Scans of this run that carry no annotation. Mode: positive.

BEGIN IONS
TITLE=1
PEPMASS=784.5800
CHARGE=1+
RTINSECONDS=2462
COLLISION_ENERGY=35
643.598 100
599.327 60
504.307 52
387.444 37
500.771 32
502.234 30
611.950 30
766.285 26
503.264 21
696.477 19
573.148 18
767.453 17
705.680 16
713.392 15
521.350 15
654.396 13
447.242 11
645.384 10
END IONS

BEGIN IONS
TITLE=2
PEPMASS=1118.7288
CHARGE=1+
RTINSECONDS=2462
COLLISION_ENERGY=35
610.236 100
791.281 59
836.941 56
429.672 51
664.383 50
826.566 38
829.555 34
941.489 26
795.077 18
809.130 16
811.405 16
776.559 14
496.837 13
END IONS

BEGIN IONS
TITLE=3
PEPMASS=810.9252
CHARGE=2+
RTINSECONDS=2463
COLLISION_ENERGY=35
736.538 100
679.848 32
680.581 21
1164.513 13
666.031 12
722.626 10
787.889 10
737.362 8
1165.438 8
788.632 8
1221.515 7
1065.433 6
727.718 6
793.130 6
1222.542 5
994.433 4
1066.384 4
793.884 3
END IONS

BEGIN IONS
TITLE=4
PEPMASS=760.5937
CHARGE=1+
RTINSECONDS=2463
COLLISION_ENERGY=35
575.530 100
504.508 55
496.303 54
601.053 22
478.394 20
482.540 19
563.134 19
618.314 17
522.374 15
520.403 15
577.397 15
644.443 14
629.401 13
676.512 13
743.729 13
599.396 12
553.602 10
535.213 10
END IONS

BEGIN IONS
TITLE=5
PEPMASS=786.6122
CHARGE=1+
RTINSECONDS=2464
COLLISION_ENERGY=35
522.300 100
504.346 97
553.695 79
645.862 27
624.534 25
575.688 19
643.933 19
600.899 18
616.754 16
768.239 16
337.404 16
589.692 15
663.757 13
665.865 12
506.526 12
644.873 11
516.527 10
599.447 9
END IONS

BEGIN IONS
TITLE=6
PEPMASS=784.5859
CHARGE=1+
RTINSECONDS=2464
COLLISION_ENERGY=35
643.283 100
599.396 43
503.037 39
548.153 39
522.303 26
503.849 22
725.217 21
521.410 14
387.381 13
319.109 12
520.598 12
600.967 11
625.593 10
702.829 10
746.162 10
478.426 9
741.156 8
766.384 8
END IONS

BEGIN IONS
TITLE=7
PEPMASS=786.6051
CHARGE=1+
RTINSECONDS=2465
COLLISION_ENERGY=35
553.597 100
504.375 41
768.179 17
589.350 15
645.439 14
522.320 12
603.407 10
502.478 10
505.265 8
696.299 8
524.330 7
601.490 7
547.999 7
386.898 5
493.419 5
580.211 5
770.410 5
510.253 4
END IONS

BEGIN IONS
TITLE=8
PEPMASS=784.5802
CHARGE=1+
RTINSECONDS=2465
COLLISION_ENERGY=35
643.551 100
599.649 37
503.573 22
553.758 20
766.334 15
502.590 14
387.301 13
504.477 10
334.197 9
521.633 8
622.410 6
749.402 6
668.351 6
579.506 5
522.526 5
625.420 5
528.132 5
607.554 5
END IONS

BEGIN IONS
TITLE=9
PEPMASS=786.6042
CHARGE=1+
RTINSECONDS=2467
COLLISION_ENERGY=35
504.377 100
522.365 30
553.679 28
554.336 23
524.158 17
645.498 16
555.427 13
571.269 12
624.292 10
525.210 9
601.696 7
644.654 6
647.670 6
478.264 6
601.063 5
739.663 5
686.513 5
768.345 5
END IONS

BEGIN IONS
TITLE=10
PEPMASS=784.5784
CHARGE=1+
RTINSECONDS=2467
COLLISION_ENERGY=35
643.363 100
766.587 56
599.487 56
503.469 33
521.372 21
522.414 18
553.397 17
559.765 16
504.465 15
767.264 13
434.300 11
672.576 10
387.434 10
523.364 10
490.490 10
724.396 10
505.448 9
575.412 9
END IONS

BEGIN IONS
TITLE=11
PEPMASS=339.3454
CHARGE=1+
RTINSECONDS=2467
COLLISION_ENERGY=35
322.289 100
304.247 76
255.192 5
241.280 3
269.319 3
164.124 3
150.150 3
226.199 3
240.070 3
220.196 3
191.152 3
163.098 2
178.150 2
170.108 2
156.113 2
283.284 2
END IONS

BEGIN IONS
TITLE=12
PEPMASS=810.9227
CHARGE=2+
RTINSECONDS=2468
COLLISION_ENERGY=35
736.501 100
679.765 33
680.441 30
1164.518 20
665.978 13
787.754 12
1165.521 11
1065.433 10
788.640 10
722.376 10
737.390 9
1221.567 9
793.404 7
1222.504 7
801.682 6
723.086 5
728.043 4
1066.405 4
END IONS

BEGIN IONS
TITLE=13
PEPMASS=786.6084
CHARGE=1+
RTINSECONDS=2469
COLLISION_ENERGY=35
553.582 100
522.503 31
504.348 29
644.697 16
524.235 15
554.345 14
768.058 8
645.634 8
654.534 7
388.000 7
601.551 7
502.596 7
688.594 6
560.590 5
732.795 5
548.659 5
603.561 5
699.448 4
END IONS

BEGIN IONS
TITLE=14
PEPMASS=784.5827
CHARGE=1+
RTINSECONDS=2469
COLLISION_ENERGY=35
599.395 100
643.369 96
503.121 39
387.244 36
522.530 27
521.435 24
683.300 20
573.506 19
473.260 17
622.830 17
505.564 15
707.329 15
654.770 15
748.434 13
271.007 13
300.935 12
504.417 12
678.478 10
END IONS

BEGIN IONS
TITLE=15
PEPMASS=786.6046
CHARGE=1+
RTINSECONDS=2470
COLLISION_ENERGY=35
504.465 100
768.455 47
522.091 47
553.440 46
644.774 41
502.291 31
601.450 31
549.773 29
558.620 29
554.101 24
645.480 24
715.687 23
562.967 21
589.536 15
750.319 14
367.438 13
725.386 13
491.524 11
END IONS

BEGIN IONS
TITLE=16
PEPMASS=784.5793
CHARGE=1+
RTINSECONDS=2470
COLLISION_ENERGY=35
643.369 100
766.432 50
553.497 50
522.300 42
503.463 42
599.500 40
502.479 35
319.281 26
724.271 24
504.390 16
501.747 13
526.324 13
625.807 13
478.377 12
528.847 9
748.088 9
767.820 8
624.170 8
END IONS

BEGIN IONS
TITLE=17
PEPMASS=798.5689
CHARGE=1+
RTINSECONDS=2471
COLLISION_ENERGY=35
780.466 100
657.536 18
739.344 8
504.408 5
502.502 4
547.993 4
737.371 3
625.981 3
577.203 2
334.406 2
744.597 2
END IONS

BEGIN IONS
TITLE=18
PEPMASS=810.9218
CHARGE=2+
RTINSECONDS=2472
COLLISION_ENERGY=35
736.320 100
680.040 79
736.946 79
788.031 25
1164.526 24
722.570 23
666.057 21
1165.525 18
680.919 10
1065.443 9
1221.493 9
727.655 8
793.340 8
1222.504 7
994.581 5
801.585 5
1066.440 4
793.993 4
END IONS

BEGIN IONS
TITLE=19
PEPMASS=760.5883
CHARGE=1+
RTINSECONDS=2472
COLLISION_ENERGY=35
575.457 100
504.422 31
496.234 16
478.313 14
619.704 9
586.260 9
722.564 8
535.175 8
406.437 6
618.349 6
549.010 5
629.365 5
662.448 5
421.794 4
563.644 4
547.424 4
729.461 4
521.927 4
END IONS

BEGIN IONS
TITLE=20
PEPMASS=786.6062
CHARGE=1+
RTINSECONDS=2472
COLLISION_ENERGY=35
553.871 100
601.449 36
645.603 23
767.777 18
703.826 16
478.709 16
768.613 15
552.986 14
504.501 14
524.744 14
769.464 12
456.297 11
580.269 10
603.647 10
521.546 9
502.580 6
302.888 6
506.463 5
END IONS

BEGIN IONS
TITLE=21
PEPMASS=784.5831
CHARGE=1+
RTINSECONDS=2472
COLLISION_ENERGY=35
643.429 100
599.348 34
766.497 26
522.059 26
503.360 23
559.306 17
573.460 15
553.515 15
741.558 14
767.505 13
504.290 13
502.238 11
520.511 10
489.353 8
725.568 8
522.979 8
465.516 8
591.078 7
END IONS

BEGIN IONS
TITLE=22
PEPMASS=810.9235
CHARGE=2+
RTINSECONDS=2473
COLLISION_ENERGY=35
736.573 100
679.816 29
680.456 27
1164.557 20
722.637 13
788.608 11
787.904 11
737.379 10
665.769 9
1065.494 9
1165.541 9
1221.492 7
666.539 6
793.273 6
727.684 5
994.433 5
1222.522 4
794.016 4
END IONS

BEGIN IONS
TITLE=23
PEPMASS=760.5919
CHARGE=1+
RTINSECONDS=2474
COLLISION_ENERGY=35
575.413 100
504.427 52
496.322 38
478.443 32
563.422 32
553.649 19
742.245 17
629.356 12
618.869 11
383.274 10
740.424 10
577.640 9
424.202 9
601.299 9
451.150 8
724.625 8
726.146 8
545.375 8
END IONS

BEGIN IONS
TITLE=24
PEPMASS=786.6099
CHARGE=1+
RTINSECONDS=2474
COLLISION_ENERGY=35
553.983 100
504.346 40
601.609 39
522.302 27
676.936 17
768.568 13
599.328 12
337.410 10
524.379 8
571.466 7
645.153 6
507.219 6
502.701 5
478.223 5
589.617 5
603.467 4
733.648 4
602.259 4
END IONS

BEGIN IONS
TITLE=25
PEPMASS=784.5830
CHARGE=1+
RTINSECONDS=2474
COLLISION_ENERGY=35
643.362 100
503.255 45
387.312 32
522.243 31
766.388 30
521.339 24
662.940 23
686.488 23
504.296 20
490.352 19
527.382 15
502.360 15
599.555 15
573.459 14
543.294 12
726.266 12
611.971 12
548.245 12
END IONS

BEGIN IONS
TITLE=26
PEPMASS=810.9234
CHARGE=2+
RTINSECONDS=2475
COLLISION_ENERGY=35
736.566 100
679.876 32
788.054 21
680.484 17
1164.507 16
666.053 14
722.551 14
737.401 11
1165.579 10
793.231 8
1221.477 8
1065.382 8
727.906 7
994.436 5
1066.469 4
794.129 4
1222.581 4
801.712 4
END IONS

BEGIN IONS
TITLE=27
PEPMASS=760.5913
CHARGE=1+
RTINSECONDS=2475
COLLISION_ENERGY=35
575.440 100
478.351 20
742.386 13
535.246 13
724.187 12
563.492 12
738.919 11
647.310 9
629.419 9
504.192 8
549.336 8
496.269 7
618.318 6
451.168 6
336.133 5
506.588 5
531.050 5
590.139 5
END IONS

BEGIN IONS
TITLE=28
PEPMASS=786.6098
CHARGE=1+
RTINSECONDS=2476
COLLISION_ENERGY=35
553.594 100
601.551 39
504.333 32
645.529 28
740.152 19
522.282 17
589.471 17
450.438 16
768.354 16
543.160 9
571.523 8
477.377 8
750.305 8
320.374 8
607.932 7
584.511 6
648.154 6
751.757 6
END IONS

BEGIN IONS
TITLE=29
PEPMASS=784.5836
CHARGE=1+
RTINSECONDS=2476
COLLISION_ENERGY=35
643.454 100
599.507 88
503.380 49
766.427 36
560.070 35
387.345 34
501.586 31
768.103 27
504.527 27
553.464 23
741.496 19
748.693 19
734.597 19
724.990 16
630.537 16
767.087 14
522.499 14
308.336 14
END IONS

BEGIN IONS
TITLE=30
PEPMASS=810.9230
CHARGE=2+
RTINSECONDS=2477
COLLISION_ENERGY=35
736.313 100
736.948 80
679.809 52
680.454 43
788.051 36
1164.469 26
666.078 25
722.654 19
1165.509 16
1065.451 12
1221.564 12
793.146 11
727.685 8
1066.491 7
1222.532 7
793.827 5
801.638 5
994.375 5
END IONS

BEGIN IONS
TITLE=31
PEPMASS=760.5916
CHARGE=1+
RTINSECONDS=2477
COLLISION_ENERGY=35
575.535 100
496.475 51
504.568 25
577.632 20
647.486 17
478.474 14
503.808 14
619.637 12
520.408 11
618.272 11
464.290 7
563.359 7
742.950 6
681.541 6
629.305 6
604.061 5
492.354 5
602.536 5
END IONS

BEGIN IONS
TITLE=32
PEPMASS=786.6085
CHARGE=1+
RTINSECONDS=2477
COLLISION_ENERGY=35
553.958 100
522.086 36
524.570 30
504.424 25
644.870 22
554.734 19
749.593 17
601.110 16
713.895 12
643.762 11
571.107 11
502.587 10
507.472 9
585.211 9
688.343 8
751.402 8
407.470 8
561.794 5
END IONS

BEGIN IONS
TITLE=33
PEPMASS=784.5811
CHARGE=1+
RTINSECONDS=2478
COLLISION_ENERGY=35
643.470 100
504.346 67
599.468 53
503.232 42
502.361 30
521.447 29
765.741 27
623.820 24
333.093 22
725.810 19
766.634 19
387.393 19
739.302 18
522.494 18
619.023 13
453.541 11
734.259 11
478.203 10
END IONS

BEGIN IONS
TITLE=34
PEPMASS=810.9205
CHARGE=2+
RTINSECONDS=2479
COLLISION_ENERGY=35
736.299 100
680.066 88
736.952 79
788.073 34
1164.464 28
666.058 19
1165.520 14
1065.409 14
1221.530 13
793.233 12
723.086 11
722.363 11
727.742 9
680.965 9
1222.580 7
994.376 7
794.026 5
801.645 5
END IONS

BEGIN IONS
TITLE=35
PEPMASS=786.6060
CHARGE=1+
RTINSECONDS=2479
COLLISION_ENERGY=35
504.153 100
553.707 97
522.327 56
589.293 54
768.278 43
502.394 40
601.655 36
554.312 28
723.465 28
479.233 24
504.846 23
489.329 23
507.501 22
603.498 20
418.900 18
600.854 18
697.421 15
524.530 12
END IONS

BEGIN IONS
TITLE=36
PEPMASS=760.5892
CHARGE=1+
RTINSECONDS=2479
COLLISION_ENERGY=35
575.416 100
647.418 30
629.139 22
496.303 17
354.241 17
478.188 16
494.242 15
352.238 14
742.184 12
257.964 12
563.406 10
532.432 10
662.485 9
618.377 9
714.458 9
573.142 9
503.248 8
696.822 8
END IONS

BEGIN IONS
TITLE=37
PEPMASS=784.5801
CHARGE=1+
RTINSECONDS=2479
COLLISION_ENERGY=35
643.555 100
387.450 34
503.446 29
599.536 25
520.136 22
521.474 21
766.337 20
522.510 18
502.384 17
504.400 14
747.765 13
642.921 12
544.600 10
654.203 10
352.408 10
321.144 9
676.606 8
523.629 8
END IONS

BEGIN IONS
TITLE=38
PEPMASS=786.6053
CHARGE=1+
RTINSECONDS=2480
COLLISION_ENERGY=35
504.395 100
601.544 67
553.452 56
768.255 47
522.155 42
696.455 37
645.244 36
524.368 36
507.425 33
589.248 25
752.112 24
736.553 23
723.462 15
530.234 14
560.608 13
561.426 13
599.345 13
577.522 11
END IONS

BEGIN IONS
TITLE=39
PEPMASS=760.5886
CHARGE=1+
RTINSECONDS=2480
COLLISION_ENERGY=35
575.423 100
504.468 28
478.532 17
563.263 17
629.589 15
496.341 14
662.173 9
520.067 7
577.599 6
618.400 5
419.091 5
703.768 4
479.280 4
699.202 4
619.341 4
683.622 3
628.655 3
742.601 3
END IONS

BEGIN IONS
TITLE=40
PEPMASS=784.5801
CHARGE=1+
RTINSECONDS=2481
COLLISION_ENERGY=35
643.407 100
599.651 64
503.680 49
548.258 36
504.604 22
725.398 20
748.224 18
502.449 15
629.432 14
521.397 13
684.563 12
766.376 12
319.337 11
486.658 10
645.828 9
601.470 9
349.278 8
756.186 8
END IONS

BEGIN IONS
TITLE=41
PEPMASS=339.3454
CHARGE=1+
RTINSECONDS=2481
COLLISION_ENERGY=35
322.328 100
304.276 75
255.297 6
227.230 4
269.328 4
149.139 4
163.150 4
192.189 3
185.211 3
164.179 3
206.233 3
191.240 2
268.204 2
220.196 2
240.243 2
222.236 2
151.171 2
END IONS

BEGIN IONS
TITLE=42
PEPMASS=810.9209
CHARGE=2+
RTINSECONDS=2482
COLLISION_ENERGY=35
736.526 100
680.049 52
788.101 19
1164.553 15
737.437 12
1165.559 12
666.134 11
1065.391 10
722.383 9
793.089 6
723.061 6
1221.506 6
1222.597 4
727.986 4
1066.557 4
680.991 3
994.443 3
793.811 3
END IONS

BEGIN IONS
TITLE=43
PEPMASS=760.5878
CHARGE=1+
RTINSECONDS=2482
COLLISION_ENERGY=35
575.529 100
504.456 27
478.312 14
496.370 12
629.433 12
742.760 11
618.367 11
601.082 9
424.365 7
421.902 7
502.600 6
350.367 6
713.447 6
535.281 5
479.480 5
602.150 4
492.247 4
647.436 4
END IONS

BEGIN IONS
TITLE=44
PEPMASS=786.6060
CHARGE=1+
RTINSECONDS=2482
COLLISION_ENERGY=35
504.399 100
768.409 53
553.991 40
601.619 39
685.346 19
402.316 18
524.426 16
603.253 14
671.404 13
517.687 13
645.296 12
547.131 12
507.393 12
769.439 11
679.748 10
412.793 10
663.310 10
296.115 10
END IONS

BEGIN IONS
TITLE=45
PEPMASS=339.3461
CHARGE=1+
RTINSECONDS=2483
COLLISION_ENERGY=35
304.269 100
321.749 21
255.303 9
269.275 7
283.346 6
150.108 5
303.184 4
149.097 4
163.130 4
135.109 4
111.065 3
248.102 3
156.140 3
212.239 3
142.189 3
109.090 3
254.316 3
220.239 3
END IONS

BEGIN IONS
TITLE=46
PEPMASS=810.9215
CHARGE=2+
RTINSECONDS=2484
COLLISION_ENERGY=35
736.321 100
736.987 96
680.025 85
1164.469 33
788.652 26
722.597 20
666.066 20
1165.444 17
787.860 17
1221.534 15
793.196 14
1065.410 13
680.874 9
794.002 9
1066.447 7
1222.459 7
994.466 6
727.660 6
END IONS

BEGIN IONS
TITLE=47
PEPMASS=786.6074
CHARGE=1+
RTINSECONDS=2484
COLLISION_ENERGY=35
553.786 100
601.443 65
504.550 56
768.345 53
658.341 31
554.474 29
741.942 28
697.419 28
561.354 27
522.276 26
671.560 24
665.566 24
506.211 22
688.024 22
405.473 19
597.308 19
667.537 17
723.567 13
END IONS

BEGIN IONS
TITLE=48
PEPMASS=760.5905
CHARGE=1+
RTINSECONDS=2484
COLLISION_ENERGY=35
575.579 100
629.321 18
647.242 15
618.277 14
504.406 14
742.257 13
496.458 13
619.550 11
601.061 8
478.373 8
461.480 7
503.393 6
577.266 5
550.125 5
296.270 5
563.341 5
716.127 5
545.405 4
END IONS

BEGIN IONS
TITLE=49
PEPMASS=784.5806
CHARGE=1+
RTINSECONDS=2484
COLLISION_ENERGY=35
599.401 100
643.473 84
504.326 53
766.407 40
553.370 27
503.359 26
522.509 26
502.396 25
625.558 24
671.302 23
521.699 21
725.291 19
601.526 17
746.888 17
518.880 16
387.257 15
542.385 15
520.640 15
END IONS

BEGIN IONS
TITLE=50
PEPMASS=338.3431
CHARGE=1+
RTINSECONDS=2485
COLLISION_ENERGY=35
321.294 100
303.301 68
240.222 7
212.205 5
163.203 5
191.205 5
184.210 4
177.201 4
135.132 4
205.222 3
219.235 3
156.132 3
137.167 2
209.236 2
233.277 2
223.234 2
181.207 2
END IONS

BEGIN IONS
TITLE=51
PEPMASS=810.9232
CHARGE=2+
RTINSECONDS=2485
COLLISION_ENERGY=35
736.551 100
679.816 28
680.453 25
1164.500 18
666.528 10
787.809 10
1165.550 9
722.328 9
788.506 9
737.374 8
665.815 8
1221.510 7
1065.399 7
793.088 7
723.100 6
1222.538 5
727.766 4
994.388 4
END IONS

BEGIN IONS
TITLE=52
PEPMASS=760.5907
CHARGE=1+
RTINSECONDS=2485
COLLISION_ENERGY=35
575.555 100
496.430 34
619.652 31
676.404 18
742.167 16
504.401 14
618.606 13
563.119 12
478.459 9
708.070 8
662.297 8
601.319 7
577.815 7
601.982 7
576.623 7
535.008 7
644.593 7
376.440 5
END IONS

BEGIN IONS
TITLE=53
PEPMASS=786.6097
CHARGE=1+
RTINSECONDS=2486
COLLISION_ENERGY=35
553.700 100
504.382 42
522.310 39
502.040 24
601.725 23
645.316 17
573.081 17
631.643 17
559.335 11
392.149 10
506.353 10
665.540 9
750.339 9
671.294 9
618.239 9
768.335 9
478.905 8
558.372 8
END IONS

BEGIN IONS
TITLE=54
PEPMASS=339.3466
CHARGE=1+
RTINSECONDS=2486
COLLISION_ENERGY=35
322.257 100
304.283 83
149.141 4
255.240 4
178.157 4
150.198 3
240.228 3
164.162 3
213.197 3
283.340 3
192.245 3
111.140 3
199.253 2
142.065 2
185.188 2
238.290 2
254.249 2
212.210 2
END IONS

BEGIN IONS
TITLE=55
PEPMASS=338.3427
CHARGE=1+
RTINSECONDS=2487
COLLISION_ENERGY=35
321.239 100
254.236 8
282.228 6
198.223 6
212.253 6
268.226 6
163.140 6
135.180 6
177.176 4
184.196 4
233.291 4
109.133 4
111.105 3
221.222 3
114.007 3
247.251 2
237.294 2
223.136 2
END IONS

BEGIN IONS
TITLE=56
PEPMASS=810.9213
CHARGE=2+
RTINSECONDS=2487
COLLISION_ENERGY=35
736.269 100
736.984 88
680.051 83
788.024 32
1164.510 29
666.061 24
1165.534 18
1065.344 17
793.234 15
722.363 14
1221.478 13
680.813 13
723.063 11
1222.491 8
1066.418 7
994.345 7
1166.510 5
538.204 5
END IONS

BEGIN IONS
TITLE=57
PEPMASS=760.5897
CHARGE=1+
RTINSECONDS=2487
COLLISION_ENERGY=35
575.530 100
553.763 23
504.472 23
563.295 22
496.406 20
618.242 15
629.310 14
742.009 11
562.308 9
499.986 6
647.415 6
350.326 6
466.355 6
239.111 6
535.279 6
707.177 6
492.425 5
577.924 5
END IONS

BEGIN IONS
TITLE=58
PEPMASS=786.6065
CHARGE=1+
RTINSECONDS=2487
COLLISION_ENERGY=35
554.017 100
504.380 93
601.511 89
583.506 76
522.281 51
671.379 50
502.462 49
698.271 38
624.260 36
571.170 33
751.177 33
559.338 32
697.470 30
637.477 27
712.903 23
706.263 22
582.328 21
312.000 21
END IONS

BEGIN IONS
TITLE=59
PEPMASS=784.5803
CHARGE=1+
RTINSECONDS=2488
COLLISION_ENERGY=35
643.541 100
503.361 57
739.423 39
766.746 25
637.726 25
522.559 22
686.744 19
502.201 18
553.955 18
724.414 17
569.604 16
521.439 16
756.038 14
599.280 14
348.719 13
696.407 11
351.374 11
573.356 10
END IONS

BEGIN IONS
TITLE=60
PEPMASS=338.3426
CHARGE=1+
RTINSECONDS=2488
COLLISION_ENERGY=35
321.244 100
268.335 9
240.245 7
282.318 7
212.265 6
226.212 6
135.164 5
177.184 4
198.235 4
111.103 4
184.230 4
128.169 3
219.213 3
142.152 3
207.233 3
109.121 3
170.219 3
205.251 3
END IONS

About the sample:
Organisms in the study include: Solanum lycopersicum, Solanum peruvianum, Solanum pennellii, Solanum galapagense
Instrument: LTQ-FT (Thermo Fisher Scientific)
Run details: organism: Solanum lycopersicum; cultivar: Micro-Tom; tissue: fruit
Project: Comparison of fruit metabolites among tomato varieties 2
